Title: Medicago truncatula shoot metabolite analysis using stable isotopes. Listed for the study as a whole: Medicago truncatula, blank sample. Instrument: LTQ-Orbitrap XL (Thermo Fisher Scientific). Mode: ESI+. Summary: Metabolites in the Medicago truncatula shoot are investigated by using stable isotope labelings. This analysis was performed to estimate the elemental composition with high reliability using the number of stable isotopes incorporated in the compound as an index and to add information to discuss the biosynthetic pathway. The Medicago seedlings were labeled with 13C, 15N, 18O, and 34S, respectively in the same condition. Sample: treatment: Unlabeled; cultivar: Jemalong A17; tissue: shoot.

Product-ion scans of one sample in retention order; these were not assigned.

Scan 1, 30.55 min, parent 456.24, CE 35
438.12 / 9; 420.37 / 2; 410.63 / 4; 382.95 / 3; 368.23 / 4; 364.92 / 5; 354.93 / 3; 348.84 / 100; 330.93 / 14; 313.08 / 15; 295.19 / 4; 289.97 / 27; 289.18 / 16; 249.01 / 50; 231.09 / 35; 213.18 / 3; 190.84 / 2; 186.09 / 2; 167.13 / 2; 145.07 / 3; 131.10 / 2

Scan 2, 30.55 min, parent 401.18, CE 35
383.28 / 13; 382.33 / 3; 369.16 / 23; 357.24 / 100; 355.20 / 11; 341.15 / 4; 339.19 / 3; 338.28 / 4; 337.22 / 14; 319.18 / 3; 315.33 / 4; 295.01 / 2; 271.21 / 3

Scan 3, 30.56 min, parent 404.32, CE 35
386.26 / 4; 359.23 / 21; 358.60 / 4; 341.25 / 100; 323.35 / 6

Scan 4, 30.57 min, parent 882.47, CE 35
839.42 / 5; 838.46 / 20; 837.55 / 20; 836.79 / 5; 835.69 / 4; 796.62 / 10; 795.77 / 6; 765.33 / 3; 679.41 / 6; 623.41 / 3; 590.18 / 5; 589.04 / 11; 572.19 / 20; 571.15 / 100; 569.42 / 4; 516.18 / 21; 515.13 / 91; 502.27 / 17; 501.29 / 99; 488.26 / 6; 487.15 / 39; 469.27 / 11; 461.17 / 3; 455.29 / 14; 451.29 / 3; 383.30 / 5; 363.25 / 6; 337.10 / 3; 323.05 / 8; 319.26 / 3; 307.20 / 5; 293.22 / 3; 289.42 / 4; 279.19 / 11; 275.24 / 8; 263.10 / 5

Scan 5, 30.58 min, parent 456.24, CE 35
447.24 / 2; 438.46 / 7; 437.76 / 6; 420.45 / 2; 393.12 / 6; 382.76 / 6; 368.13 / 5; 365.01 / 4; 354.97 / 3; 348.82 / 100; 331.13 / 17; 324.10 / 2; 313.14 / 18; 307.18 / 2; 295.14 / 5; 290.02 / 30; 289.10 / 18; 249.14 / 34; 248.54 / 7; 231.02 / 41; 213.11 / 4; 186.13 / 2; 185.21 / 2; 145.09 / 4

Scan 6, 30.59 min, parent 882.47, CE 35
864.82 / 3; 839.39 / 5; 838.48 / 13; 837.85 / 3; 797.60 / 3; 796.48 / 11; 679.27 / 5; 623.39 / 2; 589.22 / 16; 572.20 / 17; 571.13 / 100; 516.30 / 16; 515.20 / 89; 502.27 / 12; 501.22 / 89; 488.26 / 5; 487.23 / 32; 469.16 / 10; 456.26 / 3; 455.31 / 7; 451.26 / 3; 441.29 / 3; 439.30 / 3; 395.34 / 3; 383.32 / 5; 367.13 / 3; 363.21 / 2; 350.92 / 3; 337.20 / 4; 323.16 / 4; 319.24 / 4; 307.04 / 3; 293.03 / 4; 279.22 / 11; 275.27 / 10; 263.13 / 4

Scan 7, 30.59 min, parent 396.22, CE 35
379.40 / 5; 378.34 / 21; 377.39 / 45; 361.02 / 100; 360.39 / 14; 359.32 / 4; 351.20 / 8; 350.11 / 4; 343.03 / 83; 337.31 / 6; 333.26 / 6; 331.08 / 2; 309.69 / 3; 266.09 / 3; 249.06 / 28; 248.42 / 5; 239.18 / 2; 231.21 / 68; 230.42 / 9; 213.10 / 3; 145.11 / 2; 127.01 / 13

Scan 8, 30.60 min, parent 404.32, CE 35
386.32 / 3; 369.24 / 3; 359.07 / 23; 341.26 / 100; 323.26 / 5

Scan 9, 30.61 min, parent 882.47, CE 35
863.48 / 5; 839.55 / 9; 838.51 / 19; 837.55 / 23; 836.59 / 7; 835.47 / 6; 797.51 / 4; 796.45 / 13; 795.61 / 5; 679.39 / 6; 590.33 / 9; 589.28 / 56; 575.59 / 6; 572.26 / 19; 571.18 / 93; 569.35 / 4; 516.25 / 22; 515.20 / 83; 502.31 / 19; 501.19 / 100; 488.36 / 4; 487.18 / 27; 469.29 / 8; 461.33 / 9; 455.35 / 9; 451.41 / 5; 441.23 / 4; 439.27 / 7; 395.26 / 8; 383.30 / 4; 363.40 / 4; 323.06 / 5; 319.23 / 9; 289.28 / 7; 279.08 / 12; 275.29 / 17

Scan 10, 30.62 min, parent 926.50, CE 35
908.25 / 2; 882.62 / 18; 881.62 / 17; 840.58 / 12; 839.74 / 6; 723.42 / 4; 699.29 / 3; 615.11 / 81; 613.34 / 4; 559.19 / 100; 545.20 / 74; 531.33 / 20; 530.73 / 6; 513.12 / 4; 499.50 / 8; 485.17 / 2; 457.23 / 3; 427.32 / 3; 407.24 / 3; 395.16 / 3; 367.06 / 2; 351.11 / 4; 339.29 / 2; 337.20 / 4; 333.25 / 2; 323.19 / 7; 319.10 / 5; 279.12 / 4; 275.26 / 3

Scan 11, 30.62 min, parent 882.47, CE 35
864.44 / 5; 839.50 / 11; 838.42 / 39; 796.41 / 16; 697.42 / 4; 679.29 / 5; 590.21 / 14; 589.16 / 93; 572.21 / 10; 571.20 / 100; 525.07 / 5; 516.28 / 10; 515.15 / 89; 513.25 / 5; 502.28 / 15; 501.22 / 93; 488.14 / 4; 487.10 / 28; 469.21 / 10; 461.16 / 12; 456.37 / 4; 455.34 / 7; 439.32 / 16; 395.30 / 12; 381.22 / 5; 367.35 / 4; 351.18 / 7; 333.35 / 4; 323.12 / 8; 319.05 / 14; 293.16 / 5; 289.30 / 9; 279.29 / 4; 278.63 / 4; 277.33 / 5; 275.35 / 32

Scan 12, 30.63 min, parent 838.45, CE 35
820.39 / 6; 794.38 / 25; 793.48 / 6; 757.07 / 2; 752.45 / 17; 653.43 / 8; 589.44 / 2; 545.21 / 100; 527.19 / 42; 481.59 / 4; 480.89 / 6; 471.12 / 11; 469.40 / 3; 457.31 / 24; 443.14 / 3; 425.18 / 7; 417.13 / 16; 411.34 / 2; 395.37 / 32; 371.30 / 2; 337.19 / 2; 333.22 / 12; 323.15 / 5; 321.39 / 4; 319.22 / 18; 303.44 / 2; 289.32 / 16; 287.33 / 3; 279.34 / 2; 277.06 / 8; 275.30 / 33; 265.22 / 2; 263.02 / 2; 257.16 / 6

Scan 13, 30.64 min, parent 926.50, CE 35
883.42 / 6; 882.47 / 16; 841.48 / 2; 840.33 / 10; 723.30 / 4; 667.20 / 3; 633.21 / 10; 616.31 / 14; 615.14 / 99; 613.43 / 3; 569.15 / 3; 560.24 / 13; 559.14 / 100; 546.27 / 12; 545.23 / 76; 532.29 / 3; 531.20 / 25; 530.58 / 3; 513.28 / 6; 499.31 / 9; 457.21 / 3; 439.38 / 2; 427.31 / 2; 411.18 / 3; 407.13 / 3; 395.34 / 3; 381.25 / 3; 367.12 / 4; 351.23 / 3; 337.14 / 4; 323.10 / 8; 319.28 / 3; 307.11 / 3; 293.00 / 3; 279.18 / 6; 275.26 / 7

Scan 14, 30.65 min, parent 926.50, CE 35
908.51 / 3; 883.39 / 6; 882.46 / 22; 881.48 / 21; 841.43 / 4; 840.46 / 13; 839.54 / 4; 723.42 / 5; 634.42 / 4; 633.45 / 7; 632.81 / 6; 616.17 / 19; 615.14 / 100; 613.45 / 5; 560.14 / 19; 559.06 / 90; 546.37 / 15; 545.31 / 87; 532.26 / 5; 531.13 / 27; 513.05 / 6; 499.27 / 9; 439.31 / 4; 426.99 / 6; 425.14 / 3; 407.10 / 5; 381.26 / 3; 367.16 / 4; 337.23 / 5; 323.00 / 9; 319.28 / 6; 293.22 / 4; 289.33 / 4; 279.17 / 8; 275.30 / 4; 263.11 / 4

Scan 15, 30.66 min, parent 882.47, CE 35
864.55 / 3; 863.69 / 3; 838.58 / 31; 837.51 / 27; 796.40 / 14; 783.37 / 2; 697.49 / 5; 679.44 / 3; 589.20 / 100; 571.15 / 38; 525.20 / 4; 515.27 / 24; 513.30 / 3; 501.23 / 32; 487.14 / 5; 469.23 / 7; 461.24 / 10; 455.45 / 5; 451.42 / 3; 439.37 / 12; 395.25 / 8; 381.22 / 2; 377.23 / 3; 364.95 / 2; 363.09 / 4; 351.26 / 4; 336.97 / 3; 323.11 / 2; 319.21 / 15; 293.10 / 3; 289.37 / 7; 279.20 / 5; 277.20 / 6; 275.26 / 28

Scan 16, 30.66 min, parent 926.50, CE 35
883.40 / 6; 882.43 / 22; 841.49 / 3; 840.36 / 12; 741.39 / 2; 723.52 / 3; 634.28 / 2; 633.20 / 21; 616.16 / 16; 615.15 / 100; 613.45 / 3; 569.36 / 2; 560.27 / 14; 559.15 / 93; 546.24 / 10; 545.19 / 81; 532.29 / 5; 531.26 / 24; 513.31 / 6; 505.09 / 3; 499.40 / 8; 457.15 / 3; 439.26 / 3; 425.12 / 3; 410.86 / 3; 407.10 / 2; 395.29 / 3; 381.19 / 4; 351.05 / 3; 337.24 / 4; 323.12 / 8; 319.10 / 5; 307.07 / 3; 293.12 / 5; 279.12 / 6; 275.19 / 6

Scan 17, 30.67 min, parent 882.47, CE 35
864.24 / 3; 839.39 / 6; 838.36 / 26; 797.38 / 4; 796.36 / 11; 783.25 / 3; 697.41 / 5; 679.34 / 2; 590.35 / 18; 589.23 / 100; 572.40 / 5; 571.24 / 37; 525.22 / 3; 515.17 / 14; 513.27 / 3; 502.22 / 5; 501.16 / 28; 487.20 / 5; 469.33 / 5; 461.25 / 12; 455.39 / 3; 439.21 / 12; 395.32 / 8; 381.14 / 3; 363.26 / 3; 350.97 / 2; 333.23 / 4; 323.12 / 3; 321.28 / 2; 319.11 / 13; 293.23 / 3; 289.25 / 8; 279.07 / 6; 277.16 / 3; 276.24 / 2; 275.35 / 23

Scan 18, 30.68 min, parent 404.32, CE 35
386.33 / 3; 369.08 / 5; 359.09 / 22; 341.27 / 100; 323.24 / 6

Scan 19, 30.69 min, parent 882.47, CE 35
864.52 / 4; 863.51 / 5; 839.58 / 7; 838.45 / 25; 837.42 / 27; 836.38 / 3; 797.67 / 4; 796.48 / 11; 795.67 / 4; 697.43 / 3; 633.25 / 3; 590.24 / 17; 589.18 / 100; 575.46 / 4; 572.24 / 6; 571.22 / 30; 525.14 / 5; 515.18 / 13; 513.38 / 3; 502.32 / 5; 501.27 / 28; 487.19 / 4; 469.32 / 6; 461.25 / 9; 455.28 / 3; 440.13 / 3; 439.22 / 12; 395.32 / 7; 381.36 / 3; 329.17 / 2; 323.28 / 3; 319.08 / 8; 289.35 / 8; 278.65 / 3; 276.34 / 8; 275.23 / 27

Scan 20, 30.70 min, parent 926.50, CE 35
908.38 / 11; 882.49 / 59; 881.44 / 39; 840.57 / 25; 839.67 / 10; 809.24 / 4; 741.48 / 5; 723.46 / 9; 633.89 / 4; 633.25 / 96; 615.25 / 97; 559.21 / 95; 545.24 / 100; 531.15 / 31; 513.23 / 8; 505.33 / 11; 499.27 / 9; 483.27 / 11; 481.39 / 4; 457.24 / 7; 439.22 / 11; 427.21 / 5; 395.23 / 7; 381.21 / 5; 367.20 / 6; 363.38 / 4; 337.23 / 7; 323.12 / 12; 321.39 / 5; 319.10 / 11; 306.90 / 4; 303.33 / 4; 293.21 / 4; 289.40 / 4; 279.18 / 5; 275.35 / 15

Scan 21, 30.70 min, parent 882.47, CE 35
864.52 / 3; 839.47 / 9; 838.49 / 25; 797.30 / 4; 796.43 / 11; 697.44 / 3; 590.25 / 17; 589.23 / 100; 572.26 / 6; 571.25 / 30; 525.18 / 4; 515.22 / 7; 513.39 / 3; 502.27 / 4; 501.26 / 26; 487.20 / 4; 469.45 / 4; 461.25 / 10; 455.39 / 3; 440.40 / 3; 439.36 / 14; 395.22 / 6; 381.30 / 2; 365.33 / 2; 363.23 / 4; 351.22 / 2; 333.09 / 3; 323.04 / 3; 319.28 / 11; 303.35 / 3; 293.29 / 3; 289.26 / 6; 279.07 / 4; 277.27 / 3; 276.36 / 3; 275.26 / 20

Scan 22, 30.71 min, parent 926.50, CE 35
908.36 / 4; 883.54 / 10; 882.36 / 30; 841.38 / 5; 840.29 / 13; 827.12 / 3; 723.32 / 4; 634.31 / 16; 633.24 / 100; 616.23 / 15; 615.14 / 76; 569.16 / 4; 560.14 / 10; 559.13 / 59; 546.26 / 10; 545.25 / 57; 532.27 / 3; 531.13 / 17; 513.22 / 8; 505.23 / 8; 499.39 / 8; 483.40 / 4; 439.20 / 6; 395.44 / 3; 381.33 / 4; 367.21 / 5; 337.23 / 5; 323.12 / 10; 321.35 / 3; 319.19 / 12; 307.09 / 5; 295.10 / 3; 289.32 / 6; 279.15 / 7; 277.34 / 3; 275.27 / 15

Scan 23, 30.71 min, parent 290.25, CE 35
219.24 / 100

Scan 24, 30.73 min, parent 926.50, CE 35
908.49 / 4; 907.57 / 5; 883.46 / 12; 882.31 / 26; 881.42 / 37; 841.45 / 4; 840.47 / 14; 839.80 / 5; 634.22 / 25; 633.23 / 100; 616.35 / 10; 615.18 / 42; 569.32 / 4; 560.20 / 4; 559.13 / 32; 557.37 / 3; 546.47 / 10; 545.27 / 31; 531.15 / 8; 513.25 / 4; 505.18 / 10; 499.35 / 6; 483.37 / 6; 439.30 / 4; 425.09 / 3; 395.43 / 8; 381.22 / 5; 364.93 / 3; 363.14 / 6; 322.95 / 4; 319.17 / 9; 303.25 / 4; 289.27 / 7; 278.97 / 6; 276.42 / 5; 275.30 / 17

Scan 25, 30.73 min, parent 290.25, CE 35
219.22 / 100

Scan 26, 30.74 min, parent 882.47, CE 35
864.38 / 3; 863.48 / 4; 838.52 / 24; 837.44 / 23; 836.12 / 4; 800.94 / 2; 796.41 / 13; 795.52 / 3; 697.48 / 4; 589.31 / 100; 571.29 / 32; 525.26 / 3; 515.20 / 6; 513.35 / 6; 501.10 / 29; 487.29 / 3; 461.14 / 12; 455.22 / 6; 439.29 / 12; 395.28 / 5; 363.44 / 2; 351.16 / 3; 333.24 / 3; 329.16 / 2; 323.14 / 2; 319.19 / 13; 303.22 / 3; 289.28 / 11; 279.03 / 5; 277.05 / 4; 275.26 / 23; 257.19 / 2

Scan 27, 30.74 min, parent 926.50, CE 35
883.55 / 8; 882.44 / 25; 840.45 / 12; 741.41 / 3; 634.25 / 19; 633.27 / 100; 616.27 / 8; 615.26 / 40; 569.26 / 3; 560.26 / 5; 559.14 / 17; 546.23 / 5; 545.23 / 31; 531.27 / 6; 513.73 / 4; 512.98 / 3; 505.17 / 8; 499.47 / 4; 483.52 / 5; 482.82 / 2; 469.40 / 2; 439.36 / 6; 407.13 / 2; 395.27 / 5; 381.30 / 3; 367.30 / 2; 365.37 / 2; 323.01 / 6; 321.33 / 3; 319.13 / 10; 303.38 / 3; 289.37 / 5; 279.19 / 4; 277.23 / 3; 276.32 / 2; 275.21 / 19

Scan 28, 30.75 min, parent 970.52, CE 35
952.57 / 7; 926.45 / 62; 884.48 / 22; 767.13 / 5; 677.26 / 56; 659.33 / 100; 658.51 / 8; 657.36 / 7; 631.24 / 4; 613.12 / 5; 603.23 / 100; 589.17 / 92; 575.18 / 19; 557.38 / 7; 549.26 / 8; 543.38 / 17; 527.45 / 5; 451.19 / 4; 439.02 / 6; 425.34 / 8; 413.67 / 4; 395.14 / 7; 367.02 / 4; 365.12 / 7; 363.01 / 4; 345.39 / 4; 337.12 / 5; 333.37 / 4; 323.26 / 8; 319.09 / 13; 303.41 / 5; 301.06 / 5; 292.92 / 4; 289.21 / 4; 279.27 / 5; 275.25 / 8

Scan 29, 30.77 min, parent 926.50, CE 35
908.81 / 4; 908.02 / 4; 907.04 / 4; 883.48 / 9; 882.37 / 32; 881.36 / 22; 840.44 / 15; 839.49 / 5; 741.38 / 4; 634.30 / 28; 633.25 / 100; 616.35 / 6; 615.24 / 38; 559.20 / 10; 557.42 / 4; 546.29 / 8; 545.23 / 32; 531.35 / 4; 513.27 / 5; 505.23 / 12; 499.24 / 5; 483.33 / 6; 439.18 / 9; 425.31 / 5; 395.29 / 5; 381.38 / 4; 337.16 / 3; 323.07 / 7; 321.06 / 3; 319.16 / 14; 303.30 / 5; 289.52 / 3; 279.07 / 7; 277.36 / 3; 276.21 / 3; 275.31 / 17

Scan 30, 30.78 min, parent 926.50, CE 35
909.28 / 3; 908.48 / 3; 883.53 / 12; 882.40 / 23; 841.54 / 6; 840.35 / 10; 741.37 / 3; 634.30 / 26; 633.25 / 100; 616.31 / 8; 615.16 / 29; 569.34 / 2; 559.04 / 10; 557.37 / 3; 546.29 / 8; 545.22 / 28; 531.23 / 3; 513.31 / 4; 505.10 / 9; 499.22 / 3; 483.44 / 7; 439.30 / 7; 425.30 / 4; 395.28 / 5; 381.24 / 3; 363.20 / 3; 337.33 / 2; 322.99 / 6; 321.22 / 3; 319.10 / 13; 303.36 / 4; 301.34 / 2; 289.32 / 3; 277.28 / 4; 276.30 / 2; 275.25 / 18
